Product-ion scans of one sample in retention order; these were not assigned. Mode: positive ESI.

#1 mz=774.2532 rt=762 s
223.0645 8
239.0946 7
297.0829 14
298.0834 7
355.0706 24
356.0724 17
371.1021 100
372.1031 83
429.0896 15
430.0902 16
445.1210 46
446.1223 50
504.1091 9
520.1417 10
536.1742 9
578.1282 12
594.1634 10
668.1794 9

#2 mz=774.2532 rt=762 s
223.0635 14
297.0830 17
355.0701 25
356.0718 12
357.0695 24
371.1021 98
372.1030 62
373.1002 100
429.0901 13
431.0890 17
445.1214 40
446.1215 25
447.1193 62
505.1086 12
521.1402 10
537.1708 10
579.1268 17
669.1759 15

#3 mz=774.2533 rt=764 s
223.0637 8
239.0949 5
297.0825 13
299.0617 6
355.0701 21
371.1013 100
429.0882 17
445.1201 57
503.1062 6
519.1392 8
535.1698 7
577.1270 7
593.1552 7
604.5381 8
667.1759 7
774.2526 5

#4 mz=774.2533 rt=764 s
223.0646 10
297.0830 16
298.0815 8
299.0620 8
355.0705 25
356.0709 15
371.1018 100
372.1028 95
429.0894 18
430.0902 14
445.1210 42
446.1214 58
504.1105 12
519.1379 7
520.1412 10
578.1317 14
594.1599 9
668.1793 14

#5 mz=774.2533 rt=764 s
223.0632 10
297.0825 13
355.0703 23
356.0723 15
357.0683 21
371.1024 100
372.1030 53
373.1004 84
429.0883 11
431.0862 15
445.1213 40
446.1224 24
447.1194 63
537.1744 9
579.1317 16
591.5298 9
595.1559 8
669.1808 11

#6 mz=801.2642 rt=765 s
101.9294 53
147.1105 96
202.0777 27
378.0494 100
412.8326 94
666.5521 93

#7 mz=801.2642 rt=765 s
104.0895 44
147.0941 63
147.1071 100
164.1046 58
199.8852 55
202.0777 19
389.0694 58
484.8477 76

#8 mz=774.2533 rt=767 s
147.1025 6
214.9113 6
223.0640 8
297.0841 14
302.1755 6
314.7499 7
355.0722 26
371.1025 100
429.0898 22
436.5024 6
445.1224 51
503.1117 14
535.1678 9
589.5208 12
593.1570 9
604.5388 19
605.5410 11
610.2001 8

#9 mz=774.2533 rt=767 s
86.0052 8
145.8179 18
147.0999 37
147.1123 19
173.8710 15
179.9953 17
202.0777 6
207.0962 15
241.9009 18
298.0807 23
355.0703 25
356.0715 28
371.1010 100
372.1010 77
383.9775 17
423.8636 19
445.1193 44
446.1206 54

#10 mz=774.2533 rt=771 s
96.8998 34
147.1007 73
202.0777 16
238.0922 52
371.0997 98
404.9599 62
413.2024 56
445.1199 67
577.1149 63
589.5108 61
593.6318 60
604.5416 100

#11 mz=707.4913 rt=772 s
106.1005 4
147.1014 6
147.1142 5
199.2155 5
480.9007 5
495.2674 79
551.3304 100
607.3928 72
663.4550 15

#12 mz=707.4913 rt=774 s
147.0975 5
147.1107 4
403.4589 4
439.2056 5
486.6887 4
495.2676 59
496.2747 5
551.3302 100
552.3356 5
607.3926 67
663.4555 15

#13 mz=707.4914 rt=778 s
147.0897 3
147.1030 4
439.2037 3
440.2035 3
495.2672 33
496.2712 54
551.3301 34
552.3336 100
607.3898 15
608.3959 66
664.4599 15

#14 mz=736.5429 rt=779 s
102.9053 16
144.9105 22
147.1054 49
202.0777 10
265.8496 31
426.9872 35
439.1936 32
551.3271 100
607.3897 46
643.1116 33

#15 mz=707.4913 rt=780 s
147.0953 7
147.1078 10
342.4071 5
439.2110 6
495.2755 68
495.3400 5
551.3395 100
552.3414 5
607.4033 71
608.3997 7
663.4659 14

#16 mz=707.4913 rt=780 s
439.2041 5
495.2668 62
551.3297 100
552.3338 4
607.3923 63
663.4545 14

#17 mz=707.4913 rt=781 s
439.2038 5
440.2092 4
495.2671 36
496.2708 56
551.3301 41
552.3337 100
607.3932 15
608.3964 71
664.4591 19

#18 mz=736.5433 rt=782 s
83.9879 6
84.9103 5
93.9121 5
129.0553 7
147.0920 10
147.1051 20
220.0710 11
362.3638 10
495.2663 55
551.3296 100
607.3939 63

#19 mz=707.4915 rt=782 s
439.2112 7
495.2754 69
496.2777 8
551.3394 100
552.3417 14
607.4026 66
608.4088 10
663.4650 13
664.4647 4

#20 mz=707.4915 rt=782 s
439.2134 5
495.2771 65
551.3411 100
552.3446 4
607.4049 64
663.4683 14

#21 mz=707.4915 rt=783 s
439.2048 6
440.2081 3
495.2672 37
496.2708 54
551.3301 41
552.3336 100
607.3926 16
608.3962 70
664.4592 17

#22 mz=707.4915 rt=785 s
87.9823 3
147.1024 5
403.6854 3
439.2098 5
495.2749 60
496.2776 8
513.1627 3
551.3387 100
552.3421 15
607.4019 59
608.3991 7
663.4663 12

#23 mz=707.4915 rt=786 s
439.2032 4
440.2074 3
495.2672 35
496.2708 55
551.3303 43
552.3334 100
607.3928 17
608.3961 69
664.4592 16

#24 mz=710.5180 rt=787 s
123.8980 7
147.1023 12
147.1145 9
252.8856 6
285.2168 6
335.7090 7
495.2628 17
496.2704 57
497.2745 45
546.7184 6
551.3237 12
552.3337 69
553.3372 100
608.3943 27
609.4000 78
665.4635 17
680.7182 7

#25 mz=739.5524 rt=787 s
112.8777 8
113.9098 8
147.0964 14
147.1084 25
191.1784 9
202.0777 4
739.5546 100

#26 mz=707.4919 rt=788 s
147.1055 15
155.9295 10
202.0811 3
218.7855 9
439.2108 12
482.2426 10
495.2748 83
551.3389 100
552.3398 12
607.4019 71
663.4646 17

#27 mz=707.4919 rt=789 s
439.2126 5
495.2761 62
551.3400 100
552.3435 4
607.4039 62
608.4055 3
663.4675 17

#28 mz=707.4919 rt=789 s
99.9947 3
147.0941 5
147.1059 8
147.1186 5
410.0864 4
495.2747 37
496.2781 55
530.1738 4
551.3389 43
552.3416 100
607.4019 18
608.4055 67
664.4682 16

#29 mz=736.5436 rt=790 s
108.0511 27
135.8322 32
147.1015 100
147.1138 60
149.0647 40
171.1529 38
202.0777 14
335.9088 42

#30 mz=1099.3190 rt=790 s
147.0972 96
147.1093 100
147.1216 37
202.0777 14
1099.3239 73

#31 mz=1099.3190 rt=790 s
147.0956 94
147.1087 100
202.0777 15
284.0612 42
368.2766 49
752.6476 54

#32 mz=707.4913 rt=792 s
110.1014 27
112.0165 26
133.1316 28
147.0962 46
147.1095 54
202.0810 9
289.0447 28
400.8430 30
495.2725 41
520.0367 34
551.3390 100
607.3980 61
674.6456 30

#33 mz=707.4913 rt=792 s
91.9436 3
144.8148 4
147.0990 7
147.1118 7
439.2115 4
495.2755 64
551.3392 100
552.3408 5
564.2392 3
607.4028 75
663.4663 18

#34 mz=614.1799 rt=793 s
91.0569 18
167.0551 15
239.0949 23
240.0959 16
241.0926 28
285.0098 14
286.0103 12
287.0077 33
288.0080 11
299.0621 12
300.0630 13
301.0601 30
302.0607 11
355.0705 20
356.0711 29
357.0686 100
358.0691 48
359.0668 60

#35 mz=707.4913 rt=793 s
95.9629 7
135.1029 7
147.1021 10
152.1608 7
308.1222 8
326.1589 7
495.2740 26
496.2793 54
551.3404 30
552.3431 100
607.3967 14
608.4053 64
625.1512 7
664.4619 17

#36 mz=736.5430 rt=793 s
114.0254 35
147.0898 60
147.1019 100
147.1139 72
202.0777 17
245.7382 51
458.5520 72

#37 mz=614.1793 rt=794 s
91.0572 19
167.0554 13
239.0951 24
240.0960 16
241.0928 29
285.0100 14
286.0106 12
287.0079 31
299.0623 12
300.0627 12
301.0603 29
302.0608 10
355.0707 21
356.0714 29
357.0689 100
358.0691 50
359.0669 63
422.9924 10

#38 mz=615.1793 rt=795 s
91.0570 22
167.0552 14
239.0953 19
240.0958 22
241.0928 32
242.0941 14
286.0105 14
287.0082 30
288.0078 20
289.0059 13
300.0636 12
301.0601 26
302.0608 21
356.0716 28
357.0688 72
358.0693 100
359.0671 68
360.0666 47

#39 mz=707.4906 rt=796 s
147.0966 6
276.2661 4
439.2048 5
495.2670 56
551.3300 100
607.3922 60
663.4542 14

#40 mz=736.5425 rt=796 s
119.0724 41
147.0967 90
147.1095 100
149.0736 50
172.0089 58
202.0777 19
202.9181 64
282.8203 74
291.3155 67

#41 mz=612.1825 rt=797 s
91.0572 17
149.0448 6
167.0554 14
221.0845 7
239.0949 35
240.0958 12
241.0927 15
285.0096 27
286.0101 13
287.0076 21
299.0618 25
300.0625 12
301.0598 21
355.0698 64
356.0705 43
357.0680 100
417.0348 11
420.9931 12

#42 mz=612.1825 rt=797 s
91.0572 24
167.0553 19
239.0948 39
240.0958 28
241.0926 25
285.0095 28
286.0100 25
287.0075 30
288.0075 13
299.0619 21
300.0624 23
301.0597 26
302.0604 15
355.0698 43
356.0704 79
357.0680 100
358.0683 91
421.9934 13

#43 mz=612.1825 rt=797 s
91.0570 22
167.0553 14
239.0951 27
240.0959 16
241.0927 31
285.0101 15
286.0100 14
287.0079 32
288.0082 12
299.0622 13
300.0629 14
301.0603 30
302.0606 11
355.0709 20
356.0713 31
357.0690 100
358.0689 52
359.0672 62

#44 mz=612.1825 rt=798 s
91.0570 30
167.0553 16
239.0947 20
240.0954 20
241.0925 38
242.0937 24
286.0107 18
287.0072 34
288.0078 22
289.0035 13
301.0609 20
302.0604 27
356.0711 29
357.0687 71
358.0691 100
359.0664 75
360.0670 42
421.9935 12

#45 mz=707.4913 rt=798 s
147.0993 76
147.1123 64
202.0777 15
458.3279 43
495.2659 69
551.3300 100
607.3901 67

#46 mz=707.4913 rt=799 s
82.1169 4
147.0979 6
147.1108 5
246.1435 5
270.8133 4
371.3059 5
386.4343 5
439.2018 6
495.2672 62
551.3302 100
607.3931 63
663.4547 9

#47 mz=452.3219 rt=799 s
126.8638 11
145.1219 25
147.1132 12
163.1335 19
198.1484 11
202.0777 3
217.1076 21
239.1484 22
255.1587 20
256.8178 12
273.1690 24
317.1963 100
369.9362 11
435.2967 65
435.3602 16
452.3221 31

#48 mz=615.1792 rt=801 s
147.0996 45
202.0777 11
241.0933 38
309.9858 35
357.0683 73
358.0695 100
359.0664 64

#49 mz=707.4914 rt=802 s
147.1024 7
147.1154 5
377.3157 5
495.2670 65
551.3295 100
552.3239 5
607.3920 64
663.4557 12
704.8644 6

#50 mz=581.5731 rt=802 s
147.0993 3
537.5369 100
538.5408 34

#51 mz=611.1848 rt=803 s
91.0570 14
167.0553 14
221.0853 8
239.0951 36
240.0959 18
285.0102 32
286.0110 18
299.0626 28
300.0631 19
311.2589 32
339.2902 33
340.2943 10
355.0710 77
356.0716 100
416.0386 8
419.9966 12
575.5057 18
576.5084 12

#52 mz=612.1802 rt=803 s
91.0571 18
167.0553 14
239.0953 34
240.0955 13
241.0932 15
285.0102 25
286.0105 13
287.0086 20
299.0626 26
300.0631 11
301.0608 18
339.2899 11
340.2936 11
355.0710 63
356.0715 44
357.0691 100
420.9938 14
576.5093 13

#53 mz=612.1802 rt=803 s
91.0572 29
147.0975 14
147.1103 15
167.0553 20
239.0953 43
240.0960 32
241.0933 24
285.0100 29
286.0114 29
287.0081 28
299.0630 22
300.0614 22
301.0597 31
341.2968 14
355.0710 42
356.0709 67
357.0690 100
358.0692 95

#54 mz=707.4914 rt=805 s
127.8733 5
147.0964 6
147.1089 5
495.2666 68
551.3306 100
569.6885 6
607.3934 64
663.4528 16

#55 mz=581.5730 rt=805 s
281.2968 6
537.5373 100
538.5408 36

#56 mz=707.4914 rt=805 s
129.1401 15
147.0941 18
147.1066 30
202.0808 5
242.8586 17
333.0210 17
351.1938 15
495.2750 54
496.2771 85
551.3406 52
552.3413 100
607.3932 19
608.4055 95
664.4719 30

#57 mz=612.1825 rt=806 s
91.0570 18
167.0550 13
239.0950 33
240.0962 11
241.0928 18
285.0103 24
286.0101 10
287.0078 27
299.0621 22
300.0635 13
301.0609 19
312.2615 10
355.0706 61
356.0715 43
357.0687 100
417.0378 10
420.9936 12
576.5062 15

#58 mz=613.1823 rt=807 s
91.0571 22
147.0978 19
147.1100 18
167.0554 27
239.0951 49
240.0951 27
241.0927 26
285.0105 25
286.0104 40
287.0061 33
299.0614 21
300.0605 16
301.0620 39
355.0712 36
356.0708 96
357.0690 97
358.0695 100
421.9926 17

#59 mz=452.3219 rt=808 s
126.1563 12
145.1223 47
147.1180 12
163.1331 29
202.0777 4
233.8825 12
239.1498 42
251.7506 11
255.1604 24
273.1706 17
317.1963 100
324.7961 12
345.0419 12
435.2965 62
435.3623 21
452.3243 38

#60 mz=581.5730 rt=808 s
147.0971 3
147.1100 3
281.2961 4
537.5369 100
538.5402 38

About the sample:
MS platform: Orbitrap ID-X
This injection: run type: pooled QC; method: reverse phase, positive mode, MS/MS without DDA, Orbitrap ID-X
Project: Komagataella phaffii lipids RP IDX
